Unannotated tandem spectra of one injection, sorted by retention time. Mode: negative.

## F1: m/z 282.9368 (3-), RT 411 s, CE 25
strong (>30%): 214.9497 146.9607
medium (5-30%): 598.9872 471.6002 384.6379 320.7059 301.8972 184.8906 183.3184 179.4553 174.9565 152.9780 146.9818 135.9651 109.7313 104.1500 84.5774

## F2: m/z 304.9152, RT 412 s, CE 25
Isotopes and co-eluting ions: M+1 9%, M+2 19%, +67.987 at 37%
strong (>30%): 174.9559
medium (5-30%): 146.9608
weak (<5%): 304.9141 248.9248

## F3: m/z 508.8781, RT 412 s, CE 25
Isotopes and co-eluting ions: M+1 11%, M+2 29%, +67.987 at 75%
strong (>30%): 304.9153 174.9563
weak (<5%): 459.7303 411.8766 236.9327 191.0922

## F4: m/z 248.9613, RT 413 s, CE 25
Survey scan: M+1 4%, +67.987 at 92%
strong (>30%): 112.9849
medium (5-30%): 180.9120
weak (<5%): 216.0594 180.9721 180.9237 154.9737

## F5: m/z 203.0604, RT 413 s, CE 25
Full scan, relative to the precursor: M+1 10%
strong (>30%): 161.0130
medium (5-30%): 203.0602 156.9992 118.9655 114.9380
weak (<5%): 184.9502 175.0658 160.8926 158.9977 156.9540 115.9202

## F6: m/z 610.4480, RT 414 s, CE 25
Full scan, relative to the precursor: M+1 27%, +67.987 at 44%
strong (>30%): 550.4288 338.8806
medium (5-30%): 410.5269 297.0968

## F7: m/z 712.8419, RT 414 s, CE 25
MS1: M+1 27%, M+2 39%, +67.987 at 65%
strong (>30%): 304.9153
medium (5-30%): 502.8664 372.9041 204.0545 182.1507 181.9032 174.9565 125.0854 117.0986 93.1067

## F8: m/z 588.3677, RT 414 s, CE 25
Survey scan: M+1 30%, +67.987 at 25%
strong (>30%): 520.3794
medium (5-30%): 384.8803 316.8895 248.9608 196.0377 112.9850
weak (<5%): 92.9075 81.9715

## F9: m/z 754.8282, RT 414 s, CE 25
strong (>30%): 694.4978 628.7982 346.9048 278.9162 227.2012 217.9861 112.9849 100.9642 77.0360

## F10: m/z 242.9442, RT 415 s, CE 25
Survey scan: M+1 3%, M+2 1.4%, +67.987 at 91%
strong (>30%): 174.9559
medium (5-30%): 146.9608
weak (<5%): 148.9562

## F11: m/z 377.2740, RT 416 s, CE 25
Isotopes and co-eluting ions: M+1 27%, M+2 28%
strong (>30%): 287.4107 278.5540 255.6437 135.9233 104.9531 78.7683

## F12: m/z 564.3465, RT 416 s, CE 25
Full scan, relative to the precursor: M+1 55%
strong (>30%): 564.3467
medium (5-30%): 215.5443
weak (<5%): 513.4770 252.2350 116.6004 93.5940 90.6000 76.3344

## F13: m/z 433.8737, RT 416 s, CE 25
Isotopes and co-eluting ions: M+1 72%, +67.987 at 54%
strong (>30%): 297.9001 247.5522 174.9563 130.5662 109.4434 94.8472

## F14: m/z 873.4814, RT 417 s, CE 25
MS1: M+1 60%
strong (>30%): 805.4974
medium (5-30%): 464.9974 225.5460 224.6827 142.6811 88.0915

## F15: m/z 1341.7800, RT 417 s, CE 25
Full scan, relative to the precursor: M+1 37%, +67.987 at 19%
strong (>30%): 1341.7722 290.0898 87.0078
medium (5-30%): 630.3920 436.4890 342.9170 215.9804 99.0586

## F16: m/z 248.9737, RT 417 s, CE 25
strong (>30%): 248.9740 112.9849
medium (5-30%): 180.9122
weak (<5%): 213.9122 180.9720 180.9238

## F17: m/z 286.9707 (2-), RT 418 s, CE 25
strong (>30%): 218.9827
medium (5-30%): 218.9506 214.3368 214.3159 172.9767 156.8941 150.9466 139.3921 112.9845 78.7466

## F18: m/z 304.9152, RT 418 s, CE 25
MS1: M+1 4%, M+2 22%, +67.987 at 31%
strong (>30%): 174.9559
medium (5-30%): 146.9609
weak (<5%): 304.9154 276.9194 248.9252

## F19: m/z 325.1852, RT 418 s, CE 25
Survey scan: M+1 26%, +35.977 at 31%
strong (>30%): 325.1844 189.0082
medium (5-30%): 279.8579 174.9559 126.9043 104.9535
weak (<5%): 210.9491 146.9605 144.9041

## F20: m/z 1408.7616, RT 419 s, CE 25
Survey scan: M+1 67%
strong (>30%): 476.4654 213.7609
medium (5-30%): 327.9283 290.0883

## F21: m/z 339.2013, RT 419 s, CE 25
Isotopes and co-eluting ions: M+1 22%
strong (>30%): 339.2004
medium (5-30%): 281.0498 203.9376 202.9655 186.9286 134.9761
weak (<5%): 223.9623 159.9475

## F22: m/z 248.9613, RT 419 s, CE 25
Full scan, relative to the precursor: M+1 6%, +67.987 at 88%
strong (>30%): 112.9849
medium (5-30%): 180.9123
weak (<5%): 198.9229 180.9726 180.9238

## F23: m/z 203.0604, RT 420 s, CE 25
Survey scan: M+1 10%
strong (>30%): 161.0128
medium (5-30%): 203.0604 156.9993 118.9658 114.9381
weak (<5%): 201.0446 184.9500 175.0652 160.8922 158.9968 156.9552 156.1491 146.9606 115.9197 103.0352 97.0902

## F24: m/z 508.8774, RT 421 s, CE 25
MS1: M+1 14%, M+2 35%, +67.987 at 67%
strong (>30%): 304.9150 174.9557
weak (<5%): 120.4536 93.8692

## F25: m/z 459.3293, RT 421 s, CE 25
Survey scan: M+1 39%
strong (>30%): 459.3286
weak (<5%): 408.4388 286.7000 254.9182 217.9778 173.9816 149.9936

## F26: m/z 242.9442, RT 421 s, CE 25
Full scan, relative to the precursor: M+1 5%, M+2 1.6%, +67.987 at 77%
strong (>30%): 174.9559
medium (5-30%): 146.9608
weak (<5%): 189.0085 148.9566

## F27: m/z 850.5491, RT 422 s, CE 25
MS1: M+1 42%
strong (>30%): 732.5273 253.2179 168.0423 144.2020 116.1669 101.7846

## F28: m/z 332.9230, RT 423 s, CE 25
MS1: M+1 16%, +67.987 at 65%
strong (>30%): 112.9850
medium (5-30%): 265.1488 214.8328 180.9733 174.9554 166.2022

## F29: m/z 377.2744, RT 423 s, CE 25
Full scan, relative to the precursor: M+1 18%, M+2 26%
strong (>30%): 301.9495 104.9535
medium (5-30%): 190.9635 119.8584

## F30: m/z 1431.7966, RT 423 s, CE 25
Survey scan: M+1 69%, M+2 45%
strong (>30%): 1199.2954 885.8501 443.3747 273.1020

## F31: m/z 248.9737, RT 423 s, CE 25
strong (>30%): 248.9740 112.9849
medium (5-30%): 180.9123
weak (<5%): 180.9722 180.9235 154.9736

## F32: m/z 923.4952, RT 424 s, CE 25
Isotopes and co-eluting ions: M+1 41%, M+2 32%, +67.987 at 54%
strong (>30%): 855.5156 303.2336 301.9485 241.0126

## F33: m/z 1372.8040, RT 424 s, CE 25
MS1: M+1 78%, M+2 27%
strong (>30%): 1174.0732 290.0884 146.4736 79.0601

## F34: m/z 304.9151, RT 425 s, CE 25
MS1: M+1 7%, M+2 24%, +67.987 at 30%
strong (>30%): 174.9559
medium (5-30%): 146.9608
weak (<5%): 304.9155 248.9253 214.8533

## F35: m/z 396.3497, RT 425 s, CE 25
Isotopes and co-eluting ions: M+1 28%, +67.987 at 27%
strong (>30%): 396.3495
medium (5-30%): 213.8972 191.9462 174.9554
weak (<5%): 270.8521 192.9301

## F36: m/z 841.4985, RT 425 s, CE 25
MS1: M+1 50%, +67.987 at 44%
strong (>30%): 112.9849
medium (5-30%): 301.9021 245.4061 214.7423 214.7220 121.3951 116.3030 110.1710 77.9513

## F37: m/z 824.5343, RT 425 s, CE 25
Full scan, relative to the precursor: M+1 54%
strong (>30%): 255.2334 227.2030 216.1464 194.5910 190.4504
medium (5-30%): 152.6971

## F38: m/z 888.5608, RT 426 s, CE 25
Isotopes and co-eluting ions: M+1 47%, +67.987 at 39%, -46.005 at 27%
strong (>30%): 112.9851
medium (5-30%): 748.0936 321.2312 304.6924

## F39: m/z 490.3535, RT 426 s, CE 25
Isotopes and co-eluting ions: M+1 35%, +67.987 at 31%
strong (>30%): 422.3658
medium (5-30%): 490.3543 301.9398
weak (<5%): 433.3674 202.1681

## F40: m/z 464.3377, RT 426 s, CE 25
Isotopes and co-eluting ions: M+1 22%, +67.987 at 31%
strong (>30%): 396.3496
medium (5-30%): 339.8556 224.0882 215.9512 191.9465 174.9576

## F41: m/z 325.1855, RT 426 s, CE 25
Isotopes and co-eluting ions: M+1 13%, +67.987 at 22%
strong (>30%): 325.1843
medium (5-30%): 279.8573 189.0077 174.9554 146.9608 126.9049 104.9531
weak (<5%): 197.2435 144.9037 117.0345 108.9232

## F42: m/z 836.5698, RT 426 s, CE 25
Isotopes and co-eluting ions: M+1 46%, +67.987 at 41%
strong (>30%): 295.2285 255.2341
medium (5-30%): 631.7906 330.1238 268.7310 101.9554

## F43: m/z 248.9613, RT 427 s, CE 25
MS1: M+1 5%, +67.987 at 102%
strong (>30%): 112.9849
medium (5-30%): 180.9125
weak (<5%): 214.1936 180.9734 180.9237 154.9739

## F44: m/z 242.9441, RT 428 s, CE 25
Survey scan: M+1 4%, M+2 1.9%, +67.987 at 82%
strong (>30%): 174.9559
medium (5-30%): 146.9608
weak (<5%): 189.0081 148.9563

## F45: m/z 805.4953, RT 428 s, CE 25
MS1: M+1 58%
strong (>30%): 805.4971 267.2333
medium (5-30%): 740.7332 615.1736 574.5377 327.2344 283.2432 281.2480 253.2188 241.0122 152.9957 150.1927 142.0866 112.9849 111.8479 78.9583

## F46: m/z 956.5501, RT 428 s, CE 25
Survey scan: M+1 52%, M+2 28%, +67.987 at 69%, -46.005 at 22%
strong (>30%): 112.9848
medium (5-30%): 775.5658 301.9464 163.8790 134.8915

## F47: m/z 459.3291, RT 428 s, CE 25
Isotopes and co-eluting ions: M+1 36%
strong (>30%): 459.3292
medium (5-30%): 366.6724 254.9240 174.9563 77.9974

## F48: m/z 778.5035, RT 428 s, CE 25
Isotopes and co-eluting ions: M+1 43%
strong (>30%): 768.1705 701.1702 388.4088 301.9022 287.0898 255.2319 242.7788 100.0353

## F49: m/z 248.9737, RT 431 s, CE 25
strong (>30%): 248.9740 112.9849
medium (5-30%): 180.9122
weak (<5%): 180.9729 180.9232 154.9736

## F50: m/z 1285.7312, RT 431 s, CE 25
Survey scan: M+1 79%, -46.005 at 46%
strong (>30%): 1253.7773 285.3950 217.1014 144.7925 112.2742

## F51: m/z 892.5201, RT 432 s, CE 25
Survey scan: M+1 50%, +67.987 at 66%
strong (>30%): 112.9849
medium (5-30%): 768.6834 645.7772 217.1524 170.0966 157.0198

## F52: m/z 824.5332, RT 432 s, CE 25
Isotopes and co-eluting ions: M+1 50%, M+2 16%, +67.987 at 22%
strong (>30%): 255.2331 201.1132 171.1025 125.0968
medium (5-30%): 227.2020 214.8530 199.1341 187.0976 185.1181 170.8517 129.0914 80.0250

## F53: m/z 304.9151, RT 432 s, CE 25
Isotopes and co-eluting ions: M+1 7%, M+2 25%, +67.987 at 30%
strong (>30%): 174.9559
medium (5-30%): 146.9607
weak (<5%): 304.9136

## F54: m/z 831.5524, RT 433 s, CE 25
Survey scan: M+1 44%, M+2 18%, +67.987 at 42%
strong (>30%): 112.9848
medium (5-30%): 754.7536 415.2288 298.6721 279.2348 278.0243 253.2170 242.0009 241.0136 152.9953 144.1295 142.8633 78.9736 78.9679

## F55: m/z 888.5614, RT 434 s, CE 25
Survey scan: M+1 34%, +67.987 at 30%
strong (>30%): 112.9849
medium (5-30%): 690.2171 275.9716 217.9774 178.8395 170.0993 104.0754 77.0698

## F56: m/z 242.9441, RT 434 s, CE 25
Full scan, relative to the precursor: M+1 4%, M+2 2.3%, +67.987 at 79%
strong (>30%): 174.9559
medium (5-30%): 146.9608
weak (<5%): 148.9564

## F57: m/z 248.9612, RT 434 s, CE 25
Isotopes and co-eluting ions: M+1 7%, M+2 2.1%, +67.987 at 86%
strong (>30%): 112.9849
medium (5-30%): 180.9121
weak (<5%): 180.9731 180.9239

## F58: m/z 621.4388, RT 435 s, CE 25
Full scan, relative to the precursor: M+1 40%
strong (>30%): 433.2380 430.7697 382.9236 243.8298 195.0486

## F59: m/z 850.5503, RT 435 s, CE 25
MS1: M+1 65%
strong (>30%): 301.9534 281.2493 253.2184 209.7533 147.0079

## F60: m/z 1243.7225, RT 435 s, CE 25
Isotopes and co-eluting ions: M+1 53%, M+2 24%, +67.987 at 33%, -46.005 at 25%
strong (>30%): 1197.7228 966.2872 921.5933 418.7912 281.8672 220.0805 113.0233 101.0238 100.0394

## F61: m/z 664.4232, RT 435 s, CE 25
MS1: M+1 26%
strong (>30%): 255.2336 201.1133 125.0966
medium (5-30%): 664.4282 555.4827 478.0867 418.0930 207.2569 112.9841

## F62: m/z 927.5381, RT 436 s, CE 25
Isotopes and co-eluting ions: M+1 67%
strong (>30%): 435.2534 152.9956
medium (5-30%): 927.5518 713.4243 566.6089 180.1048 174.9537 123.0243 112.9848 86.1155

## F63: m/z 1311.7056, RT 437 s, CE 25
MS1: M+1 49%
strong (>30%): 1030.2241 112.9846

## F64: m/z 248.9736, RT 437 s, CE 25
strong (>30%): 248.9739 112.9849
medium (5-30%): 180.9121
weak (<5%): 180.9734 180.9239 154.9734

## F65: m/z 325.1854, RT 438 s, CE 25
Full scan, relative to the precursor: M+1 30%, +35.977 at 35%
strong (>30%): 325.1843 189.0079
medium (5-30%): 174.9563 126.9037
weak (<5%): 210.9491 104.9528

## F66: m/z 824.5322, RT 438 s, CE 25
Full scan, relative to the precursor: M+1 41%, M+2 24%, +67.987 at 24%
strong (>30%): 485.0656 255.2328 227.2016 201.1139 171.1024 161.8523 125.0967
medium (5-30%): 207.7773

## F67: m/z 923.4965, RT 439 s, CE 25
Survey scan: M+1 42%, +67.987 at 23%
strong (>30%): 855.5021
medium (5-30%): 615.8578 170.1035 116.9836 112.9846

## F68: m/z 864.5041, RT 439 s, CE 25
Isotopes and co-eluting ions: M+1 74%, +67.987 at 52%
strong (>30%): 112.9850
medium (5-30%): 533.9886 432.3717 246.7785

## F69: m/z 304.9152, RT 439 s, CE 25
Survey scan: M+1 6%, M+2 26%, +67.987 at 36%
strong (>30%): 174.9560
medium (5-30%): 146.9608
weak (<5%): 304.9160 276.9203

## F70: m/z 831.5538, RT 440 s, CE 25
strong (>30%): 279.2346 253.2177 241.0132 112.9848
medium (5-30%): 620.2519 415.2294 354.2034 293.2491 203.7581 152.9958 78.9584

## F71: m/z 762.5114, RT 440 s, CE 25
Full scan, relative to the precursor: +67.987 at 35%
strong (>30%): 762.5161 682.0311 622.5073 468.8202 343.2298 161.1323 153.0920

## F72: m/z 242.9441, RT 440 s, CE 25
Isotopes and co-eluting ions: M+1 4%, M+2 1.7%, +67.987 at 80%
strong (>30%): 174.9559
medium (5-30%): 146.9608
weak (<5%): 148.9561

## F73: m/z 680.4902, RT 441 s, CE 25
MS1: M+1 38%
strong (>30%): 620.4667 227.2021
medium (5-30%): 656.0798 408.8741 373.0028 255.2350 210.9645 203.1441 116.8493

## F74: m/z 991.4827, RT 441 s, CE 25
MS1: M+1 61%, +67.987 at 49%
strong (>30%): 855.5081
medium (5-30%): 504.4427 235.1404 149.9520 117.1417 112.9848 76.8919

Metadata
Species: Homo sapiens
MS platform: ABI Sciex 6600 TripleTOF
Genotype: circLARP2 knockout
Material: Cultured cells
Strain: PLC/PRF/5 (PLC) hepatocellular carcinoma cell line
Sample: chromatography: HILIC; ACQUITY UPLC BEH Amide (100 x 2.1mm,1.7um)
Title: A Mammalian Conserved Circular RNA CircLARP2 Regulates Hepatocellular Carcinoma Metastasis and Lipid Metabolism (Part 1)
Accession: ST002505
